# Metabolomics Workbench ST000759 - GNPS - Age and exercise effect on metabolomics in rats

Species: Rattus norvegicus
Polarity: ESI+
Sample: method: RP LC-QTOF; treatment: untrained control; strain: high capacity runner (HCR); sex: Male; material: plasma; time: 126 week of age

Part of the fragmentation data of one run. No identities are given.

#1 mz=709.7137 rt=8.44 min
above 50% of base peak at m/z 709.7144.
15-50% at m/z 88.1133.
below 15% at m/z 59.0621; 264.2701; 586.5829; 604.6004; 622.6108.

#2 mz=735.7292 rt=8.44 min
above 50% of base peak at m/z 735.7308.
15-50% at m/z 88.1133; 630.6184.
below 15% at m/z 264.2680; 612.6016; 648.6236.

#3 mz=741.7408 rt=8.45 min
above 50% of base peak at m/z 741.7362.
15-50% at m/z 88.1132; 282.2788; 454.3517; 467.3667; 468.3805; 566.5236; 654.6392.
below 15% at m/z 283.2758; 351.3524; 396.3519; 468.3523; 552.4986; 696.6390.

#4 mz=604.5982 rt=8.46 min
above 50% of base peak at m/z 604.5989.
15-50% at m/z 264.2683.
below 15% at m/z 88.1125; 214.1451; 214.2525; 236.2340; 250.2496; 252.2668; 268.2634; 282.2785; 574.5927; 586.5756; 586.5995; 602.5980.

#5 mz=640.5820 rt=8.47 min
above 50% of base peak at m/z 605.5475.
15-50% at m/z 339.2888; 341.3027; 640.5815.
below 15% at m/z 623.5598.

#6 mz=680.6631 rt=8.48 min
above 50% of base peak at m/z 663.4511; 680.6686.
15-50% at m/z 495.2656; 551.3281; 607.3874.
below 15% at m/z 59.0632; 439.2049; 662.6429.

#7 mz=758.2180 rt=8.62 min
above 50% of base peak at m/z 758.2154.
below 15% at m/z 147.0655; 184.0728; 207.0316; 221.0840; 266.9991; 281.0500; 295.1018; 326.9639; 341.0166; 355.0682; 415.0345; 429.0858; 503.1053.

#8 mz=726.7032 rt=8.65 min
above 50% of base peak at m/z 726.6951.
below 15% at m/z 59.0633; 88.1137; 89.1170; 453.3544; 620.6171; 621.6361; 658.6116; 668.6531; 708.6756; 709.5081; 709.6132; 724.3875.

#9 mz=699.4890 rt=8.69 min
above 50% of base peak at m/z 699.4866.
15-50% at m/z 579.5361; 601.5094.
below 15% at m/z 207.0338; 221.0821; 222.0835; 295.0951; 296.1009; 369.1224; 369.3499; 370.3588; 635.6529; 681.6326; 682.4672.

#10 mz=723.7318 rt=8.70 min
above 50% of base peak at m/z 723.7265.
15-50% at m/z 88.1128; 369.3511; 370.3528.
below 15% at m/z 264.2662; 301.2149; 319.2246; 608.5709; 618.6159; 636.6236; 663.4500; 688.5643; 706.4955; 706.5696.

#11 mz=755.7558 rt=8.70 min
above 50% of base peak at m/z 755.7520.
15-50% at m/z 88.1123.
below 15% at m/z 59.0623; 117.0970; 452.5344; 454.3485; 482.3968; 524.4714; 552.5115; 580.5122; 580.5530; 611.8999; 668.6587; 696.4555.

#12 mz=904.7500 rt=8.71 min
above 50% of base peak at m/z 904.7452.
below 15% at m/z 295.2287; 337.2697; 575.5023; 577.5191; 587.4620; 589.4761; 605.4756; 607.4875; 613.4739; 630.4743; 631.4899; 869.7111; 887.7281.

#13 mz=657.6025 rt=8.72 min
above 50% of base peak at m/z 439.3783; 440.3814; 496.4459.
15-50% at m/z 383.3173; 384.3199; 411.3463; 412.3489; 468.4118; 622.5883.
below 15% at m/z 310.0471; 495.4471; 524.4831; 592.3566; 622.4245.

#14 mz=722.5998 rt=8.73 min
above 50% of base peak at m/z 369.3498.
15-50% at m/z 705.4997; 722.6096.
below 15% at m/z 319.2234; 579.3633; 635.5331; 687.5745; 705.5812.

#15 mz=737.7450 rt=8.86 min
above 50% of base peak at m/z 737.7453.
15-50% at m/z 88.1135; 632.6308.
below 15% at m/z 264.2678; 614.6196; 650.6412.

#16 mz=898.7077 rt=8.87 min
above 50% of base peak at m/z 811.6010.
15-50% at m/z 184.0739; 599.5101; 601.4843; 601.5242; 672.6302; 673.6273; 797.5915; 810.5942; 838.6864; 863.7015; 881.7203.
below 15% at m/z 577.5101; 863.6575.

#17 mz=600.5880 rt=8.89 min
above 50% of base peak at m/z 565.5518.
15-50% at m/z 313.2741; 341.3062; 415.2525; 583.5630; 600.5912.
below 15% at m/z 133.0851; 177.1132; 383.3180; 439.3795; 583.4429.

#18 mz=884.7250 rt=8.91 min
above 50% of base peak at m/z 884.7173.
15-50% at m/z 587.4640; 867.7009.
below 15% at m/z 277.2184; 571.4700; 573.4855; 575.4990; 585.4467; 589.4797; 597.4901; 599.4992; 611.4655; 613.4784; 849.6875.

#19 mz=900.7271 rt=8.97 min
above 50% of base peak at m/z 900.7311.
below 15% at m/z 291.1916; 575.4946; 589.5175; 601.4479; 601.5154; 603.4616; 603.5317; 627.4606; 813.6107; 813.6769; 840.5501; 865.7235; 883.6967.

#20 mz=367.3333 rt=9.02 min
above 50% of base peak at m/z 280.0966; 367.3344.
15-50% at m/z 88.1134; 279.0961.
below 15% at m/z 89.1160; 145.1000; 147.1149; 159.1196; 187.0446; 202.0609; 238.1591; 280.1616; 280.1903; 280.2048.

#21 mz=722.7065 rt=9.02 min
above 50% of base peak at m/z 722.7088.
15-50% at m/z 704.6879.
below 15% at m/z 59.0630; 369.3517; 383.3310; 424.3835; 449.3598; 581.5405; 607.5674; 646.6421; 647.4504; 687.6034; 705.4944; 705.5810.

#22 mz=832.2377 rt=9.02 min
above 50% of base peak at m/z 832.2375.
15-50% at m/z 355.0697.
below 15% at m/z 221.0841; 266.9939; 281.0499; 295.1013; 341.0169; 400.9858; 415.0376; 429.0890; 503.1074; 577.1191; 773.5123; 815.2096.

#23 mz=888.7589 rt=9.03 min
above 50% of base peak at m/z 853.7227; 888.7587.
below 15% at m/z 573.4841; 575.5009; 589.4786; 591.4926; 597.4853; 599.5022; 601.5151; 835.7158; 871.7303.

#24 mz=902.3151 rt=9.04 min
above 50% of base peak at m/z 902.3120.
15-50% at m/z 88.1133; 605.4668.
below 15% at m/z 184.0718; 575.4975; 599.5173; 601.5182; 603.4911; 817.5803; 853.7338; 866.6981; 867.7173.

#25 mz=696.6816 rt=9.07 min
above 50% of base peak at m/z 696.6795.
15-50% at m/z 678.6695.
below 15% at m/z 264.2692; 282.2816; 300.2919; 318.2977; 369.3515; 396.4174; 412.3820; 581.5388; 660.6573.

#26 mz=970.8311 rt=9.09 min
above 50% of base peak at m/z 970.8346.
below 15% at m/z 100.1130; 102.1290; 621.2888; 791.5482; 845.5397; 875.5761; 905.6368; 910.5518; 935.6812; 935.7068; 935.7354; 953.7675; 967.7239.

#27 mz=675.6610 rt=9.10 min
above 50% of base peak at m/z 640.6254.
15-50% at m/z 360.3518.
below 15% at m/z 675.6629.

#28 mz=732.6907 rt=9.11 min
above 50% of base peak at m/z 732.6923.
below 15% at m/z 88.1133; 133.0868; 177.1129; 184.0727; 369.3489; 370.3507; 371.3561; 383.3336; 411.3604; 547.3260; 697.5958; 715.5970; 730.3840.

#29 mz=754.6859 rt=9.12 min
above 50% of base peak at m/z 754.6841.
15-50% at m/z 88.1136.
below 15% at m/z 481.3855; 523.4602; 551.4877; 718.7028; 719.5863; 719.6046; 736.7251.

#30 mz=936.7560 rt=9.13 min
above 50% of base peak at m/z 936.7545.
15-50% at m/z 591.4949; 901.7206.
below 15% at m/z 575.4997; 615.4951; 617.5123; 619.5269; 621.4776; 623.4996; 625.5113; 637.4792; 639.4922; 663.4951; 919.7307.

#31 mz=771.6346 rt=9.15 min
above 50% of base peak at m/z 771.6305.
15-50% at m/z 352.2134; 711.5516.
below 15% at m/z 59.0625; 114.0653; 114.0928; 369.3467; 431.2791; 491.2954; 640.6111; 640.6334; 680.6024; 680.6223; 689.5738.

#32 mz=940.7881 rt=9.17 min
above 50% of base peak at m/z 940.7814.
15-50% at m/z 905.7508.
below 15% at m/z 575.5033; 577.5145; 601.5194; 603.5337; 613.4810; 615.4860; 623.5043; 625.5084; 627.5209; 649.5143; 895.7358; 923.7626.

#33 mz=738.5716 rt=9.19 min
above 50% of base peak at m/z 738.5772.
15-50% at m/z 680.6129.
below 15% at m/z 80.9494; 369.3585; 439.3752; 441.3904; 466.4016; 493.4042; 549.4703; 549.4893; 580.5201; 580.5397; 685.5554; 703.5836.

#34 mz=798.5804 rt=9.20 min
above 50% of base peak at m/z 391.2833.
15-50% at m/z 798.5880.
below 15% at m/z 149.0235; 167.0329; 261.1463; 279.1580; 408.3088.

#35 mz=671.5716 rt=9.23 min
above 50% of base peak at m/z 369.3500; 671.5722.
15-50% at m/z 636.5949.
below 15% at m/z 147.1193; 161.1331; 175.1496; 257.2236; 303.2354; 367.3361.

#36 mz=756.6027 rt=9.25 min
above 50% of base peak at m/z 756.6046.
15-50% at m/z 337.2417; 696.5838.
below 15% at m/z 100.1129; 397.2912.

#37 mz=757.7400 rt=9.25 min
above 50% of base peak at m/z 757.7404.
15-50% at m/z 100.1132; 697.5782.
below 15% at m/z 83.0867; 337.2413; 338.2440; 696.5654; 696.5952; 755.3198.

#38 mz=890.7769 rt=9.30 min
above 50% of base peak at m/z 855.7405; 890.7715.
15-50% at m/z 577.5134; 617.5046.
below 15% at m/z 573.4859; 575.5007; 576.5051; 591.4927; 592.4998; 593.5053; 599.5013; 616.4988; 837.7294; 873.7431.

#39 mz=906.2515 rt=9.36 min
above 50% of base peak at m/z 906.2571.
15-50% at m/z 429.0876.
below 15% at m/z 207.0325; 221.0850; 266.9986; 281.0517; 295.1028; 341.0160; 355.0697; 400.9850; 415.0339; 503.1056; 577.1273; 889.2285.

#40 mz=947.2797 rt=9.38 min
above 50% of base peak at m/z 947.2775.
below 15% at m/z 59.0632; 102.1293; 862.5965; 911.7872.

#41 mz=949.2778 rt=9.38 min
above 50% of base peak at m/z 949.2803.
below 15% at m/z 59.0633; 102.1265; 913.3686; 913.4392.

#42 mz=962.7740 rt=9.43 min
above 50% of base peak at m/z 962.7683.
15-50% at m/z 601.5143; 945.7495.
below 15% at m/z 88.1133; 599.4971; 603.5261; 617.5123; 625.5092; 649.5149; 661.4804; 663.4977; 927.7344; 927.7703; 944.8451.

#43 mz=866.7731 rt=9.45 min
above 50% of base peak at m/z 551.4980; 575.4992; 577.5151.
15-50% at m/z 549.4857; 579.5283; 592.4963; 593.5042; 831.7351; 849.7391.
below 15% at m/z 547.4650; 552.5038; 566.4800; 567.4864; 849.6751.

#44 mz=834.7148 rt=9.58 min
above 50% of base peak at m/z 575.5016; 834.7251.
15-50% at m/z 184.0721; 577.5169.
below 15% at m/z 88.1127; 549.4792; 603.5249; 817.6818.

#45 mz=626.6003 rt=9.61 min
above 50% of base peak at m/z 353.3391; 507.5137; 626.6055.
15-50% at m/z 367.3575.
below 15% at m/z 325.3035; 381.3688; 521.5240; 609.5891.

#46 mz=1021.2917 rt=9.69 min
above 50% of base peak at m/z 1021.2935.
below 15% at m/z 59.0645; 693.4609; 693.4980; 809.6027; 896.7386; 908.1909; 936.6880; 939.5607; 961.6318; 963.6572.

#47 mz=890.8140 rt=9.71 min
above 50% of base peak at m/z 577.5167; 591.4956; 617.5112; 873.7474.
15-50% at m/z 579.5308; 589.4800; 855.7386.
below 15% at m/z 467.3718; 545.4547; 573.4871; 575.5001; 599.5020; 603.5342; 747.6077.

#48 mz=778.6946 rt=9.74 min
above 50% of base peak at m/z 743.6152.
15-50% at m/z 221.0483; 473.3270.
below 15% at m/z 461.2929; 479.3999; 481.4193; 505.4235; 507.4412; 521.4560; 533.4514; 549.4859; 577.5143; 725.6070; 761.6442.

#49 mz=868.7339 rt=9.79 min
above 50% of base peak at m/z 868.7301.
15-50% at m/z 571.4674; 573.4831; 597.4826; 851.7045.
below 15% at m/z 261.2205; 337.2724; 547.4687; 569.4526; 575.4984; 595.4675; 599.4988; 601.5127; 833.6944.

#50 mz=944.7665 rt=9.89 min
above 50% of base peak at m/z 599.4969; 944.7596.
15-50% at m/z 647.4976; 927.7352.
below 15% at m/z 293.2258; 311.2357; 337.2732; 597.4827; 601.5104; 623.4991; 625.5137; 645.4839; 649.5142; 909.7242.

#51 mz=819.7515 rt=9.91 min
above 50% of base peak at m/z 522.4581; 524.4738; 546.4580; 574.4889.
15-50% at m/z 520.4420; 521.4543; 523.4695; 545.4550; 547.4684; 548.4737; 573.4851; 576.5038; 602.5211; 802.6933.

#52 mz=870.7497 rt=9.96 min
above 50% of base peak at m/z 573.4824; 599.4981; 853.7202; 870.7460.
15-50% at m/z 571.4686; 575.4984; 597.4834.
below 15% at m/z 261.2215; 263.2365; 311.2574; 337.2729; 601.5139; 835.7106; 867.9684.

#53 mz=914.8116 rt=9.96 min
above 50% of base peak at m/z 914.8060.
15-50% at m/z 88.1138.
below 15% at m/z 575.4972; 577.5151; 599.4985; 601.5134; 603.5300; 615.4877; 897.7450.

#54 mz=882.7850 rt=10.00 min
above 50% of base peak at m/z 561.4850.
15-50% at m/z 549.4840; 563.4994; 585.4848; 623.4999; 865.7197.
below 15% at m/z 287.2359; 299.2530; 337.2729; 575.5001; 583.4676; 589.5173; 609.4839; 611.4996.

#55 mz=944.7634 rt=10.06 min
above 50% of base peak at m/z 944.7612.
15-50% at m/z 599.4995; 623.4988.
below 15% at m/z 203.1788; 269.2253; 287.2365; 311.2355; 313.2728; 385.2719; 597.4807; 625.5160; 671.5005; 927.7347.

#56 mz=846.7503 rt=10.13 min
above 50% of base peak at m/z 547.4669; 549.4822; 573.4817; 575.4970; 601.5129; 846.7457.
15-50% at m/z 829.7206.
below 15% at m/z 245.2259; 263.2364; 313.2728; 551.5032; 577.5134; 811.7117; 844.0491.

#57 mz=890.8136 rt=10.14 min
above 50% of base peak at m/z 890.8043.
15-50% at m/z 88.1136; 577.5157.
below 15% at m/z 575.4994; 579.5270; 591.4938; 603.5270; 605.5464; 617.5042; 873.7429.

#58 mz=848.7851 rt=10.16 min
above 50% of base peak at m/z 550.4886; 551.4922; 574.4884; 575.4929; 576.5036; 577.5074.
15-50% at m/z 548.4724; 549.4801; 552.5037; 573.4854; 602.5197; 603.5217; 831.7288.
below 15% at m/z 553.5062.

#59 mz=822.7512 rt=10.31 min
above 50% of base peak at m/z 523.4681; 549.4832; 551.5000; 577.5143; 822.7465.
below 15% at m/z 521.4543; 805.7230.

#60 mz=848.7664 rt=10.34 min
above 50% of base peak at m/z 549.4838; 551.4995; 575.4994; 577.5137; 848.7635.
15-50% at m/z 603.5316.
below 15% at m/z 239.2370; 263.2372; 313.2738; 547.4705; 831.7397; 846.0580.

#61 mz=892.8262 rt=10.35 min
above 50% of base peak at m/z 892.8254.
15-50% at m/z 88.1141.
below 15% at m/z 323.0962; 575.3655; 575.4974; 576.5045; 577.5178; 579.5144; 607.5469; 827.6735; 832.7505; 857.7059; 874.8658; 875.7654.

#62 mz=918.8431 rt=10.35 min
above 50% of base peak at m/z 88.1138; 918.8406.
15-50% at m/z 613.8888.
below 15% at m/z 612.8812; 614.8929.

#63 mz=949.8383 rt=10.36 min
above 50% of base peak at m/z 603.5316; 604.5342; 628.5356.
15-50% at m/z 627.5311; 648.5013; 652.5329; 932.7702.
below 15% at m/z 203.1790; 287.2375; 341.3056; 342.3087; 647.4999; 650.5198; 651.5358.

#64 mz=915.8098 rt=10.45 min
above 50% of base peak at m/z 915.8073.
15-50% at m/z 610.8691; 611.8756; 612.8818.
below 15% at m/z 59.0625; 593.5392; 594.5392; 601.5131; 602.5206; 609.8653; 613.8868; 616.5348; 618.5469; 898.7842.

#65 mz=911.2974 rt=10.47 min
above 50% of base peak at m/z 911.3042.
15-50% at m/z 606.8462; 607.8501; 608.8597.
below 15% at m/z 577.5199; 599.5113; 609.8649; 610.8690; 611.8731; 612.8829; 613.8741; 613.8992; 627.5280; 905.7515.

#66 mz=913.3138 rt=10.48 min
above 50% of base peak at m/z 913.3172.
15-50% at m/z 591.5304; 608.8565; 609.8650; 610.8713.
below 15% at m/z 287.2347; 611.5074; 611.8748; 612.8834; 613.5138; 613.8867; 625.5148; 639.5381; 895.7736.

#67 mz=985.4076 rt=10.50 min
above 50% of base peak at m/z 985.4107.
15-50% at m/z 88.1137; 102.1292; 603.5410.
below 15% at m/z 60.0815; 100.1170; 101.1173; 103.1270; 628.5538; 677.4743; 680.5932.

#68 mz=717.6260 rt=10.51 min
above 50% of base peak at m/z 370.3536; 371.3581; 717.6241.
15-50% at m/z 369.3519; 397.3814; 398.3854.
below 15% at m/z 135.1160; 161.1311; 184.0734; 244.2128; 372.3605; 395.3683; 396.3678; 700.5853.

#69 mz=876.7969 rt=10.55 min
above 50% of base peak at m/z 577.5135; 603.5291; 876.7934.
15-50% at m/z 579.4545; 859.7691.
below 15% at m/z 265.2520; 339.2888; 575.5001; 578.5221; 578.9037; 579.0903; 579.5173; 605.5372; 874.0002.

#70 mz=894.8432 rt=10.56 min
above 50% of base peak at m/z 894.8401.
15-50% at m/z 88.1132.
below 15% at m/z 549.5142; 551.5071; 552.5013; 577.5173; 578.5136; 578.5308; 635.5964; 829.6688; 834.7615; 859.6827; 877.7244; 891.9565.

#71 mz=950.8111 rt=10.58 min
above 50% of base peak at m/z 950.8111.
15-50% at m/z 605.5462; 646.6448.
below 15% at m/z 88.1138; 89.1181; 264.2680; 311.2338; 603.5317; 627.5233; 628.6356; 649.5137; 651.5316; 881.7534; 933.7648.

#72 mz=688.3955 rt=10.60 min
above 50% of base peak at m/z 369.3484; 503.2986.
below 15% at m/z 89.0611; 133.0842; 177.1113; 221.1381; 227.1348; 397.2098; 415.2334; 653.4696; 671.4755; 671.4944.

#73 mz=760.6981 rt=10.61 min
above 50% of base peak at m/z 184.0739; 760.6980.
15-50% at m/z 88.1134.
below 15% at m/z 88.0738; 185.0774.

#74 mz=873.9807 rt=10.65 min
above 50% of base peak at m/z 576.5249; 856.7618.
15-50% at m/z 574.5037; 575.5192; 599.5042; 600.5031.
below 15% at m/z 573.5170; 577.5126; 578.5502; 591.5310; 602.5214; 603.5368; 786.5942; 838.7377.

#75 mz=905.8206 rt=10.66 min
above 50% of base peak at m/z 905.8230.
15-50% at m/z 604.5311; 605.5403; 606.5465.
below 15% at m/z 575.4991; 576.5032; 578.5179; 602.5189; 603.5248; 607.5547; 608.5604; 631.5580; 632.5641; 888.7972.

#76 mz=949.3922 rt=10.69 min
above 50% of base peak at m/z 949.3962.
15-50% at m/z 644.9437; 645.9480.
below 15% at m/z 88.1132; 102.1276; 612.8597; 612.8892; 612.9066; 613.8709; 613.8984; 643.9183.

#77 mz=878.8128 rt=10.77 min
above 50% of base peak at m/z 577.5140; 579.5294; 605.5452; 878.8094.
15-50% at m/z 551.5009.
below 15% at m/z 239.2366; 265.2521; 607.5572; 861.7862; 876.0063.

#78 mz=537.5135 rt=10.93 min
above 50% of base peak at m/z 57.0726; 71.0879; 85.1028; 88.1132; 146.1524; 225.2588; 477.2936.
15-50% at m/z 102.1283; 147.1584; 281.0518; 281.3134; 403.2086; 520.3210; 535.8251.

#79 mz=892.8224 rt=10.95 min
above 50% of base peak at m/z 892.8268.
15-50% at m/z 591.5309; 593.5443.
below 15% at m/z 549.4872; 563.5027; 577.5156; 579.5338; 605.5461; 607.5645; 619.5599; 621.5785; 635.5933; 827.6591; 857.7098.

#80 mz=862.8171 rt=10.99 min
above 50% of base peak at m/z 565.5526; 589.5530; 862.8141.
15-50% at m/z 561.5229.
below 15% at m/z 563.5358; 575.5016; 577.5154; 591.5673; 603.5312; 617.5774; 845.7908.

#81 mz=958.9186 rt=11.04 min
above 50% of base peak at m/z 575.5009; 659.5943; 661.6093; 685.6097.
15-50% at m/z 601.5164; 603.5317; 631.5628; 657.5778; 941.8488.
below 15% at m/z 263.2365; 577.5167; 629.5481; 687.6255; 923.8388.

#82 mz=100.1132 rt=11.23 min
above 50% of base peak at m/z 55.0579; 83.0868; 100.1133.
below 15% at m/z 53.0409; 58.0692.

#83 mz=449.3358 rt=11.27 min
above 50% of base peak at m/z 449.3394.
15-50% at m/z 59.0631.
below 15% at m/z 88.1153; 88.1238; 89.1177; 102.1301; 267.0441; 350.3432; 386.2024; 388.9853; 389.0952.

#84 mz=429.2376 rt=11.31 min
above 50% of base peak at m/z 429.2382.
15-50% at m/z 165.0907.
below 15% at m/z 88.1141; 89.1160; 102.1292; 103.1319; 163.1107; 177.0903; 191.1109; 205.1220; 219.1350; 368.9581; 369.3513; 411.3616.

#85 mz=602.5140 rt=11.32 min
above 50% of base peak at m/z 602.5143.
15-50% at m/z 88.1136.
below 15% at m/z 416.2531; 417.2566; 441.3914; 542.2116; 600.5629.

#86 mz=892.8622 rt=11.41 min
above 50% of base peak at m/z 593.5836; 619.5984; 892.8619.
15-50% at m/z 591.5684; 875.8400.
below 15% at m/z 565.5524; 577.5152; 605.5452.

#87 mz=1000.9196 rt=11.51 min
above 50% of base peak at m/z 1000.9184.
15-50% at m/z 703.6545.
below 15% at m/z 587.4973; 601.5160; 629.5481; 677.6370; 699.6222; 701.6395; 705.6729; 715.6544; 727.6527; 942.8438; 965.8817; 983.8935.

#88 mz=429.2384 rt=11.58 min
above 50% of base peak at m/z 429.2411.
below 15% at m/z 88.1135; 102.1293; 103.1336; 163.1132; 165.0917; 191.1100; 341.0144; 344.2178; 346.9991; 368.9964; 371.1620; 373.3005; 411.3575.

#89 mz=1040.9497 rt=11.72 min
above 50% of base peak at m/z 1040.9503.
15-50% at m/z 743.6857.
below 15% at m/z 599.5020; 627.5304; 691.6526; 719.6826; 741.6706; 745.7012; 769.7021; 987.7499; 1005.9210; 1023.9224.

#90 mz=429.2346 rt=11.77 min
above 50% of base peak at m/z 429.2394.
below 15% at m/z 88.1136; 89.1164; 102.1290; 103.1318; 149.0955; 163.1109; 165.0910; 205.1211; 308.9582; 368.9797; 371.1599; 383.3326; 411.3665.

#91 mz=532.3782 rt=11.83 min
above 50% of base peak at m/z 515.4091.
15-50% at m/z 143.0159; 329.2141; 532.3792.
below 15% at m/z 115.0219; 277.2152; 403.2395; 515.3550.
